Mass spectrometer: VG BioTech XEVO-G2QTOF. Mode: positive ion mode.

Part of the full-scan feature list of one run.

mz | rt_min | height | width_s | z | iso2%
186.954 | 0.43 | 5.3e2 | 3 | 1 | -
182.985 | 0.56 | 5.0e2 | 9 | - | -
186.955 | 0.60 | 7.7e2 | 4 | - | -
186.958 | 0.68 | 5.4e2 | 6 | - | -
110.008 | 0.73 | 2.7e4 | 6 | 1 | 17
200.973 | 0.73 | 9.6e3 | 3 | - | -
223.989 | 0.73 | 9.6e3 | 3 | - | -
151.035 | 0.73 | 9.0e3 | 6 | 1 | 16
182.962 | 0.73 | 3.7e3 | 3 | - | -
224.990 | 0.73 | 2.9e3 | 3 | - | -
132.997 | 0.73 | 2.8e3 | 4 | 1 | 12
201.974 | 0.73 | 2.7e3 | 3 | - | -
86.992 | 0.73 | 1.8e3 | 4 | - | -
183.961 | 0.73 | 9.6e2 | 8 | - | -
105.002 | 0.73 | 8.7e2 | 4 | - | -
105.005 | 0.73 | 5.2e2 | 4 | - | -
286.955 | 0.73 | 4.8e2 | 4 | - | -
128.019 | 0.75 | 1.2e4 | 6 | 1 | 17
202.971 | 0.75 | 2.8e3 | 3 | - | -
114.987 | 0.75 | 2.0e3 | 3 | 1 | 13
156.013 | 0.75 | 1.3e3 | 4 | - | -
212.846 | 0.85 | 8.2e3 | 3 | - | -
104.107 | 0.85 | 6.8e3 | 4 | - | -
214.842 | 0.85 | 1.7e3 | 4 | - | -
130.050 | 0.87 | 1.3e4 | 4 | - | -
219.027 | 0.87 | 5.2e3 | 5 | - | -
147.076 | 0.87 | 2.9e3 | 4 | - | -
304.151 | 0.87 | 2.3e3 | 4 | - | -
184.072 | 0.87 | 2.3e3 | 4 | - | -
173.128 | 0.87 | 1.5e3 | 6 | - | -
134.045 | 0.87 | 6.9e2 | 4 | - | -
120.066 | 0.87 | 5.3e2 | 4 | - | -
148.060 | 0.89 | 1.7e4 | 4 | - | -
98.984 | 0.89 | 2.3e3 | 5 | - | -
102.054 | 0.89 | 1.5e3 | 5 | - | -
97.028 | 0.89 | 8.1e2 | 7 | - | -
294.002 | 0.89 | 7.4e2 | 6 | - | -
202.951 | 0.92 | 1.9e3 | 4 | - | -
225.017 | 0.92 | 6.6e2 | 6 | - | -
160.096 | 0.92 | 5.9e2 | 7 | - | -
